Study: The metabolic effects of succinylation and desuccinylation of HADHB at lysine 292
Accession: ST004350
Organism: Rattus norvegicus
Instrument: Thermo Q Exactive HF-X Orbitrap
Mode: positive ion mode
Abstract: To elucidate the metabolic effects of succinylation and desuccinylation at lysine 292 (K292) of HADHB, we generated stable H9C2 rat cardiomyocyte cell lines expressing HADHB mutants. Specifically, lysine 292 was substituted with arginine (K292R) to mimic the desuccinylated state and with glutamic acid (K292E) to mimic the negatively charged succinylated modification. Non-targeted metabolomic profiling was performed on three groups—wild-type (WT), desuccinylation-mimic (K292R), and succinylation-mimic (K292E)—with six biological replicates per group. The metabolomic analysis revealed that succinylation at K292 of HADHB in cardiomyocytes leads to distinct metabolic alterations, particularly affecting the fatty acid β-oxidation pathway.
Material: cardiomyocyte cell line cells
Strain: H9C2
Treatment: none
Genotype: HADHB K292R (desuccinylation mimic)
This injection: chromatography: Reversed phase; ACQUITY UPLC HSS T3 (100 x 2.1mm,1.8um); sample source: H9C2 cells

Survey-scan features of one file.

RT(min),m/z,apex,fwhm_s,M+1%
5.18,244.190,1.1e8,4,14
5.18,226.180,1.0e8,4,15
5.18,266.172,1.5e7,4,13
5.18,198.186,1.4e7,4,13
5.25,195.138,2.0e7,6,14
5.25,179.063,1.9e7,4,11
5.27,163.039,1.5e7,8,9
5.33,213.143,1.2e7,8,28
5.37,246.152,3.6e7,7,14
5.41,558.228,1.3e7,4,33
5.42,251.128,1.6e7,5,16
5.47,377.297,2.7e7,4,33
5.53,274.274,1.0e9,7,17
5.53,83.061,1.6e8,9,-
5.57,80.050,1.0e7,36,-
5.58,318.300,6.3e8,7,20
5.61,230.248,3.6e7,8,15
5.61,228.149,3.0e7,4,16
5.61,87.045,2.4e7,7,6
5.61,205.143,1.8e7,7,11
5.61,199.001,1.3e7,85,-
5.62,362.326,2.0e8,7,21
5.62,406.351,4.2e7,8,26
5.62,112.018,3.2e7,82,-
5.63,111.021,7.8e7,109,-
5.65,290.269,1.5e7,10,20
5.68,109.102,1.2e7,10,-
5.72,192.138,2.9e7,5,14
5.73,166.123,1.6e7,5,11
5.77,228.195,2.6e8,6,13
5.77,250.178,2.1e7,7,14
5.77,211.170,1.4e7,6,15
5.77,229.179,1.3e7,6,14
5.77,181.122,1.2e7,5,10
5.77,193.159,1.0e7,7,15
5.82,131.534,2.4e7,65,-
5.83,260.168,1.1e7,10,14
5.85,216.196,3.3e7,4,14
5.85,342.191,1.4e7,4,16
5.85,145.065,1.1e7,4,-
5.87,158.154,5.3e7,5,9
5.87,288.289,4.7e7,8,22
5.87,110.021,4.3e7,234,-
5.88,223.064,3.7e8,4,-
5.88,224.063,6.9e7,4,-
5.88,264.091,3.9e7,4,21
5.88,225.060,3.6e7,4,-
5.88,248.059,2.0e7,4,-
5.88,225.042,1.7e7,4,-
5.88,250.038,1.1e7,4,-
5.93,255.160,2.6e7,3,18
5.93,80.050,1.1e7,7,-
5.95,292.234,6.9e8,3,21
5.95,291.228,5.2e7,4,-
5.95,333.260,2.5e7,3,21
5.96,172.170,1.8e7,4,11
5.97,359.288,7.2e8,6,34
5.97,377.297,5.9e8,6,36
5.97,825.634,4.8e8,5,72
5.97,358.281,1.9e8,6,-
5.97,842.663,1.2e8,5,73
5.97,395.308,5.0e7,6,37
5.97,807.625,4.4e7,5,73
5.97,342.191,2.5e7,5,18
5.97,145.065,2.4e7,4,11
5.97,376.292,1.9e7,6,-
5.97,91.735,1.4e7,5,-
5.97,847.608,1.1e7,5,80
5.98,430.346,2.4e8,6,38
5.98,341.279,1.7e7,6,37
5.98,824.629,1.2e7,4,-
5.98,80.050,1.2e7,9,-
6.03,83.061,1.9e8,67,-
6.10,84.064,1.0e7,246,-
6.11,172.170,3.8e7,5,10
6.14,217.122,1.1e7,4,14
6.17,302.306,4.1e7,7,22
6.17,402.241,1.3e7,5,28
6.18,297.134,4.4e7,6,18
6.21,415.212,2.2e7,5,29
6.21,235.170,1.7e7,6,13
6.21,253.181,1.4e7,5,15
6.27,98.984,1.8e7,8,-
6.29,327.008,3.1e7,6,9
6.29,436.227,2.5e7,5,33
6.29,140.011,1.4e7,8,-
6.30,80.050,1.0e7,52,-
6.32,300.290,4.0e7,7,23
6.34,282.279,4.7e7,7,18
6.35,310.164,1.8e8,6,19
6.35,133.065,2.0e7,6,10
6.35,431.205,2.0e7,5,28
6.36,468.309,9.4e7,6,27
6.36,178.123,1.5e7,6,12
6.36,466.329,1.4e7,41,28
6.36,203.107,1.1e7,5,13
6.37,293.139,5.0e8,6,18
6.37,145.065,3.6e8,5,10
6.37,233.118,7.7e7,5,16
6.37,163.075,7.5e7,5,10
6.37,205.086,6.2e7,5,12
6.37,205.123,4.3e7,5,17
6.37,375.330,3.0e7,7,23
6.37,315.119,2.8e7,6,18
6.37,704.525,1.5e7,11,-
6.37,331.093,1.4e7,6,22
6.38,119.086,8.1e7,7,11
6.38,135.081,6.2e7,6,10
6.38,316.320,2.9e7,8,21
6.38,91.055,2.3e7,7,-
6.38,531.274,1.6e7,4,39
6.38,107.086,1.3e7,7,-
6.38,461.273,1.1e7,6,24
6.38,118.065,1.0e7,9,-
6.40,415.212,5.5e8,6,27
6.40,437.193,2.4e7,7,27
6.41,432.239,1.4e8,6,29
6.41,453.165,1.3e7,7,30
6.41,256.226,1.1e7,6,18
6.42,500.276,3.5e7,7,31
6.42,460.270,3.3e7,7,-
6.42,281.137,2.7e7,6,22
6.42,846.444,1.7e7,5,52
6.43,524.369,4.0e7,48,28
6.43,526.316,1.4e7,24,29
6.43,542.322,1.3e7,6,33
6.45,180.138,2.8e8,5,12
6.45,209.191,6.7e7,6,16
6.45,191.180,2.9e7,6,18
6.45,250.216,2.5e7,6,16
6.45,524.300,1.7e7,21,29
6.45,302.306,1.5e7,7,24
6.45,153.127,1.2e7,6,-
6.46,135.117,1.3e7,6,-
6.46,297.242,1.1e7,8,20
6.48,368.300,3.3e7,5,21
6.48,253.161,1.3e7,6,25
6.50,191.106,1.1e7,6,-
6.50,373.255,1.1e7,5,19
6.51,233.118,1.5e9,6,16
6.51,244.227,1.4e8,6,15
6.51,412.326,2.9e7,6,24
6.51,452.278,1.9e7,7,25
6.51,351.273,1.3e7,5,19
6.51,456.352,1.2e7,6,21
6.52,494.324,1.8e8,9,28
6.56,389.344,1.2e7,6,29
6.58,361.303,2.2e8,5,-
6.58,704.575,9.9e7,42,-
6.58,362.308,9.5e7,4,21
6.58,360.299,5.1e7,5,-
6.58,482.324,4.8e7,7,31
6.58,184.073,1.6e7,40,-
6.58,379.316,1.5e7,4,42
6.58,722.508,1.4e7,40,51
6.58,793.641,1.3e7,4,-
6.58,794.648,1.2e7,4,46
6.60,724.524,2.1e7,39,39
6.61,330.337,9.9e7,7,21
6.61,526.292,9.1e7,7,30
6.61,701.563,4.1e7,28,48
6.61,288.200,2.3e7,11,17
6.61,353.100,1.1e7,4,22
6.62,703.573,2.5e8,41,-
6.62,502.294,1.5e8,7,27
6.62,782.572,8.4e7,19,49
6.62,706.536,6.4e7,34,39
6.62,705.590,6.4e7,43,26
6.62,808.585,4.7e7,19,43
6.62,718.542,2.9e7,18,46
6.62,748.531,2.6e7,43,52
6.62,568.337,2.4e7,5,37
6.62,689.561,2.4e7,35,42
6.62,478.295,2.0e7,6,27
6.62,675.541,1.4e7,19,41
6.63,420.341,2.9e8,5,43
6.63,438.353,1.4e8,5,47
6.63,875.693,7.7e7,4,79
6.63,419.334,7.3e7,6,-
6.63,806.565,3.0e7,19,59
6.63,756.554,2.5e7,19,41
6.63,678.510,1.9e7,36,41
6.65,520.338,9.6e7,6,31
6.65,544.340,5.1e7,6,38
6.65,345.307,1.8e7,4,32
6.65,372.293,1.6e7,25,22
6.65,223.064,1.1e7,5,-
6.68,217.159,1.5e8,5,16
6.68,200.201,2.6e7,5,15
6.68,137.096,1.2e7,5,-
6.70,402.354,2.0e7,7,-
6.70,270.315,1.3e7,27,-
6.71,403.361,5.3e9,7,25
6.71,528.309,5.9e7,7,30
6.71,100.838,5.0e7,7,-
6.71,298.309,3.7e7,13,22
6.71,400.343,3.4e7,7,37
6.71,100.842,3.3e7,7,-
6.71,508.339,2.3e7,6,30
6.71,341.268,2.0e7,9,26
